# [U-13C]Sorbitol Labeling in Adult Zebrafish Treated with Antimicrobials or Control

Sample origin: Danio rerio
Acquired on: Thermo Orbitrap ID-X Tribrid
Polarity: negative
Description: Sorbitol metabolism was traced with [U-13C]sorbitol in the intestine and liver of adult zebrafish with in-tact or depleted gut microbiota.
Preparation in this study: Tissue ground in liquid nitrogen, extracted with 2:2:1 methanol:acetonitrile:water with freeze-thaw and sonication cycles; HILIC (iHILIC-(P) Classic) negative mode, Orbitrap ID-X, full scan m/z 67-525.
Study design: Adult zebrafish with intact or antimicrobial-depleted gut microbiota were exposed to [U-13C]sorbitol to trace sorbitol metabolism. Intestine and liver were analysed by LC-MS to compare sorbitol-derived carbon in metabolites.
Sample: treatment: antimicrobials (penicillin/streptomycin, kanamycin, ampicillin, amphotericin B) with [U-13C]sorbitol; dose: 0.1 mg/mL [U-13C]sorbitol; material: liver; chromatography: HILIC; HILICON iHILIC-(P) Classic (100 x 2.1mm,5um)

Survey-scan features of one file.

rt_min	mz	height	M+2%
1.22	239.067	2.4e5	-
1.22	719.466	1.2e5	25
1.22	699.520	1.1e5	18
1.22	311.169	1.1e5	3
1.23	321.174	1.4e5	5
1.24	434.237	9.8e4	-
1.25	362.237	2.0e5	4
1.26	349.275	1.2e5	-
1.27	327.233	1.4e7	1
1.27	329.249	1.6e6	2
1.27	309.280	2.6e5	2
1.27	307.264	1.3e5	-
1.28	119.035	2.2e6	-
1.28	283.264	2.1e6	1
1.28	303.233	1.1e6	1
1.28	269.248	1.3e5	-
1.28	461.291	1.3e5	4
1.28	279.233	7.3e6	1
1.28	281.249	3.9e6	2
1.28	301.218	2.2e6	1
1.28	389.291	1.6e5	4
1.28	416.022	1.5e5	-
1.29	277.217	2.3e5	17
1.29	413.291	1.1e5	-
1.30	255.233	5.0e6	1
1.30	239.129	6.4e5	-
1.30	253.217	1.8e5	-
1.30	241.217	1.2e5	-
1.32	119.035	1.7e6	-
1.32	227.202	2.0e5	-
1.33	454.227	2.0e5	3
1.33	197.118	1.1e5	-
1.34	864.576	2.9e5	16
1.34	816.576	1.1e5	27
1.35	378.232	4.8e5	3
1.36	199.170	2.4e5	-
1.36	762.508	1.4e5	22
1.37	236.105	1.5e5	-
1.38	293.176	6.0e6	1
1.38	309.171	1.9e5	-
1.38	221.155	9.8e4	-
1.39	185.155	1.4e5	-
1.41	171.139	9.7e5	-
1.44	157.123	8.6e6	-
1.44	158.127	8.4e5	-
1.46	515.305	2.4e6	3
1.48	143.108	1.3e6	-
1.48	346.133	1.1e5	-
1.48	344.154	1.0e5	-
1.49	119.035	2.7e6	-
1.49	248.096	1.6e5	-
1.49	388.180	1.1e5	-
1.49	192.049	3.7e5	5
1.49	173.118	1.5e5	-
1.49	129.092	1.1e5	-
1.50	531.300	5.6e7	4
1.50	498.290	1.6e6	3
1.50	514.284	1.6e6	3
1.50	333.092	8.5e5	4
1.50	348.102	8.3e5	-
1.50	554.346	6.5e5	5
1.50	529.284	4.5e5	57
1.50	480.309	4.4e5	-
1.50	452.278	3.3e5	-
1.50	171.103	3.1e5	-
1.50	207.060	2.1e5	-
1.50	547.294	1.6e5	-
1.50	242.176	1.3e5	-
1.50	517.284	1.0e5	-
1.50	304.112	1.0e5	-
1.50	290.107	9.9e4	-
1.51	532.322	1.4e5	-
1.54	187.097	2.6e5	-
1.55	119.035	2.1e6	-
1.56	141.017	8.9e5	-
1.56	217.003	1.3e5	-
1.57	112.986	2.6e5	-
1.60	141.017	8.5e5	-
1.60	112.986	2.4e5	-
1.63	119.035	9.2e5	-
1.68	89.024	1.1e5	-
1.77	112.986	2.2e5	-
1.77	155.002	1.8e5	-
1.82	112.986	2.1e5	-
1.84	155.002	1.9e5	-
1.92	155.002	7.0e5	-
1.93	119.035	1.7e6	-
1.93	141.017	9.6e5	-
1.93	94.981	1.7e5	-
1.95	531.318	1.1e5	-
1.99	119.035	1.9e6	-
1.99	141.017	1.1e6	-
1.99	155.002	1.0e6	-
2.01	119.035	2.0e6	-
2.01	116.929	3.9e5	-
2.02	514.285	2.8e5	-
2.03	283.264	1.1e5	-
2.10	141.017	8.4e5	-
2.12	119.035	1.9e6	-
2.14	112.986	2.8e5	-
2.16	141.017	8.6e5	-
2.19	112.986	7.2e5	-
2.19	116.929	4.4e5	-
2.21	255.233	2.0e5	-
2.22	116.929	4.3e5	-
2.23	119.035	1.5e6	-
2.23	155.002	8.3e5	-
2.25	182.989	1.8e5	-
2.26	112.986	1.2e6	-
2.27	515.305	1.9e6	-
2.27	885.548	1.1e5	-
2.29	68.996	2.3e5	-
2.29	173.424	8.7e5	-
2.31	531.300	1.4e8	4
2.31	498.289	2.3e6	-
2.31	515.305	1.3e6	-
2.31	529.284	1.2e6	65
2.31	242.049	6.8e5	-
2.31	114.936	5.7e5	-
2.31	129.056	5.3e5	-
2.31	290.107	3.0e5	-
2.31	123.902	2.9e5	-
2.31	116.935	2.4e5	-
2.31	132.825	2.1e5	-
2.31	147.946	2.0e5	-
2.31	132.827	2.0e5	-
2.31	139.007	1.6e5	-
2.31	192.049	1.3e5	-
2.31	180.034	1.2e5	-
2.31	333.091	2.9e5	-
2.31	228.033	1.9e5	-
2.31	548.298	1.3e5	-
2.32	348.103	9.7e5	-
2.32	480.310	6.5e5	-
2.32	452.278	5.3e5	-
2.32	554.346	4.6e5	-
2.32	207.060	2.7e5	-
2.33	119.035	2.2e6	-
2.33	187.098	5.7e5	-
2.34	119.035	1.9e6	-
2.35	141.017	4.6e5	-
2.36	112.986	3.3e5	-
2.40	112.986	3.3e5	-
2.41	119.035	1.3e6	-
2.42	141.017	5.5e5	-
2.43	514.285	7.5e5	2
2.46	129.019	4.8e5	-
2.49	121.030	2.1e5	-
2.53	112.986	3.4e5	-
2.55	119.035	7.8e5	-
2.57	129.056	1.1e5	-
2.62	119.035	6.6e5	-
2.62	124.992	2.5e5	2
2.63	111.020	1.1e6	-
2.64	204.982	3.8e5	1
2.65	111.020	1.2e6	-
2.65	112.986	2.9e5	-
2.68	121.030	1.6e6	-
2.68	112.986	3.2e5	-
2.69	111.020	8.2e5	-
2.69	117.056	1.1e5	-
2.71	121.030	1.6e6	-
2.71	122.033	1.2e5	2
2.72	111.020	3.8e5	-
2.75	155.002	2.1e5	-
2.76	115.004	2.7e5	-
2.80	119.035	7.4e5	-
2.81	121.030	4.3e5	-
2.83	119.035	7.7e5	-
2.84	112.986	3.2e5	-
2.89	112.986	3.3e5	-
2.90	119.035	8.0e5	-
2.92	155.002	2.3e5	-
2.94	146.966	2.5e5	-
2.95	112.986	3.1e5	-
2.99	141.017	6.2e5	-
3.12	119.035	7.9e5	-
3.15	119.035	7.8e5	-
3.22	119.035	7.7e5	-
3.29	119.035	7.7e5	-
3.30	112.986	3.3e5	-
3.32	115.040	2.0e5	-
3.34	103.040	2.1e5	-
3.36	115.040	2.0e5	-
3.37	103.040	2.7e5	-
3.41	112.986	3.2e5	-
3.44	119.035	7.2e5	-
3.44	115.040	3.4e5	-
3.44	112.986	3.1e5	-
3.44	155.002	2.2e5	-
3.46	115.040	3.7e5	-
3.49	115.040	3.5e5	-
3.53	103.040	6.2e5	-
3.55	119.035	7.2e5	-
3.58	112.986	3.2e5	-
3.59	119.035	7.2e5	-
3.59	103.040	5.5e5	-
3.63	119.035	7.6e5	-
3.63	112.986	3.2e5	-
3.66	103.040	2.5e5	-
3.69	243.063	4.8e5	-
3.69	306.058	3.3e5	1
3.69	303.084	1.5e5	1
3.69	87.009	9.7e4	-
3.69	279.039	9.6e4	21
3.75	119.035	7.7e5	-
3.76	87.009	2.0e5	-
3.78	87.009	2.1e5	-
3.79	112.986	3.3e5	-
3.83	112.986	3.4e5	-
3.85	182.989	1.4e5	-
3.86	119.035	7.6e5	-
3.86	135.031	3.1e5	-
3.88	119.035	7.7e5	-
3.88	112.986	3.3e5	-
3.88	155.002	2.1e5	-
3.90	119.035	7.7e5	-
3.97	112.986	3.0e5	-
3.99	253.093	9.4e4	-
4.01	155.002	2.1e5	-
4.04	112.986	3.3e5	-
4.05	101.025	4.5e5	-
4.10	101.025	4.5e5	-
4.12	119.035	7.8e5	-
4.12	226.997	1.0e5	17
4.21	112.986	3.2e5	-
4.24	119.035	7.8e5	-
4.26	119.035	7.4e5	-
4.31	146.966	5.8e5	-
4.40	119.035	7.6e5	-
4.40	103.040	2.1e5	-
4.42	119.035	7.4e5	-
4.46	119.035	7.4e5	-
4.46	103.040	4.7e5	-
4.47	254.016	4.8e5	-
4.47	112.986	2.9e5	-
4.49	103.040	5.3e5	-
4.50	112.986	3.0e5	-
4.52	103.040	5.5e5	-
4.52	146.966	2.3e5	-
4.60	119.035	7.4e5	-
4.60	155.002	2.0e5	-
4.63	112.986	3.2e5	-
4.63	155.002	2.0e5	-
4.65	89.024	1.4e5	-
4.65	151.026	1.4e5	-
4.66	112.986	3.1e5	-
4.66	89.025	2.0e5	-
4.67	89.025	2.7e5	-
4.68	112.986	3.1e5	-
4.69	89.025	8.7e5	-
4.69	226.997	1.2e5	16
4.71	89.025	1.3e6	-
4.71	176.093	3.5e5	-
4.72	89.025	1.7e6	-
4.72	143.035	1.1e5	-
4.73	89.025	2.3e6	-
4.73	119.035	6.2e5	-
4.74	112.986	2.7e5	-
4.78	89.025	6.4e6	-
4.83	267.074	1.5e6	1
4.87	92.035	1.8e5	-
4.88	89.025	6.5e6	-
4.88	90.028	2.7e5	1
4.91	141.017	2.7e5	-
4.91	112.986	1.9e5	-
4.92	89.025	6.2e6	-
4.93	130.088	3.1e5	-
4.97	90.028	1.8e5	-
4.98	112.986	2.4e5	-
4.99	130.088	1.2e6	-
5.00	89.025	3.8e6	-
5.01	112.986	2.4e5	-
5.03	119.035	4.4e5	-
5.03	112.986	2.6e5	-
5.04	130.088	2.0e6	-
5.07	164.072	1.1e6	-
5.08	131.091	1.6e5	-
5.09	130.088	2.5e6	-
5.13	146.966	2.0e5	-
5.15	146.966	1.8e5	-
5.18	112.986	3.1e5	-
5.20	89.025	4.3e5	-
5.24	112.986	3.3e5	-
5.27	199.038	9.3e5	-
5.27	141.017	6.0e5	-
5.27	112.986	3.2e5	-
5.29	112.986	3.1e5	-
5.29	101.025	1.2e5	-
5.30	119.035	8.8e5	-
5.31	101.025	1.5e5	-
5.33	222.099	1.2e5	1
5.34	89.025	2.7e5	-
5.35	119.035	9.4e5	-
5.35	283.079	4.4e5	-
5.36	112.986	3.0e5	-
5.39	119.035	8.9e5	-
5.39	112.986	2.9e5	-
5.39	89.025	2.3e5	-
5.40	171.067	5.1e5	-
5.41	130.088	1.2e6	-
5.43	101.025	2.5e5	-
5.46	124.992	4.9e5	2
5.46	101.025	2.5e5	-
5.48	124.992	4.8e5	2
5.50	89.025	2.0e5	-
5.50	254.982	2.0e5	2
5.50	128.036	1.4e5	-
5.53	112.986	3.3e5	-
5.57	119.035	9.5e5	-
5.57	220.083	4.3e5	-
5.57	280.105	2.3e5	-
5.58	155.002	2.1e5	-
5.60	101.025	2.1e5	-
5.61	112.986	3.2e5	-
5.61	89.025	2.2e5	-
5.62	256.060	3.5e5	-
5.64	119.035	9.3e5	-
5.65	89.025	2.0e5	-
5.68	101.025	1.8e5	-
5.70	101.025	1.7e5	-
5.72	112.986	3.4e5	-
5.73	89.025	1.9e5	-
5.74	112.986	3.4e5	-
5.75	119.035	8.9e5	-
5.76	101.025	1.6e5	-
5.78	119.035	9.1e5	-
5.79	112.986	3.4e5	-
5.80	196.073	1.2e5	-
5.83	112.986	3.5e5	-
5.83	155.002	2.5e5	-
5.83	182.989	1.2e5	-
5.87	148.044	2.5e5	-
5.93	148.044	4.5e5	2
5.94	203.083	2.2e5	-
5.95	112.986	3.4e5	-
6.00	141.017	6.3e5	-
6.00	112.986	3.3e5	-
6.01	119.035	8.1e5	-
6.01	148.044	2.6e5	-
6.03	141.017	6.5e5	-
6.03	89.025	1.6e5	-
6.05	89.025	1.7e5	-
6.10	112.986	3.3e5	-
6.10	155.002	1.7e5	-
6.14	114.056	5.4e5	-
6.16	89.025	1.6e5	-
6.17	114.056	5.4e5	-
6.20	89.025	1.5e5	-
6.25	112.986	3.8e5	-
6.26	146.966	2.0e5	-
6.27	116.072	1.2e6	-
6.28	146.966	2.0e5	-
6.31	282.085	1.2e5	-
6.33	116.072	9.6e5	-
6.33	146.966	2.0e5	-
6.33	89.025	1.5e5	-
6.34	155.002	1.5e5	-
6.38	112.986	3.7e5	-
6.39	89.025	1.6e5	-
6.43	112.986	3.6e5	-
6.46	119.035	8.1e5	-
6.47	89.024	1.5e5	-
6.49	119.035	8.3e5	-
6.56	112.986	3.8e5	-
6.57	89.024	1.5e5	-
6.63	119.035	8.0e5	1
6.67	165.034	1.7e5	-
6.69	112.986	3.7e5	-
6.70	89.024	1.5e5	-
6.74	141.017	6.9e5	-
6.74	165.034	3.6e5	2
6.76	187.092	2.4e5	-
6.77	155.002	1.8e5	-
6.78	222.135	2.3e5	-
6.84	112.986	3.7e5	-
6.84	89.025	1.5e5	-
6.87	141.017	7.1e5	-
6.89	141.017	7.3e5	-
6.89	112.986	3.8e5	-
6.90	112.986	3.7e5	-
6.99	146.966	2.2e5	-
7.00	89.025	1.4e5	-
7.04	141.017	6.9e5	-
7.06	89.025	2.0e5	-
7.07	217.030	2.9e5	-
7.08	119.035	7.0e5	-
7.08	112.986	3.2e5	-
7.11	131.035	9.7e4	-
7.12	119.035	6.4e5	-
7.12	242.052	1.8e5	1
7.12	101.025	1.0e5	-
7.14	180.067	4.7e5	-
7.15	239.078	2.3e5	1
7.15	161.046	1.1e5	2
7.16	89.025	2.2e5	-
7.16	101.025	1.1e5	-
7.18	217.030	5.7e5	-
7.18	123.902	1.7e5	-
7.19	125.900	9.6e4	-
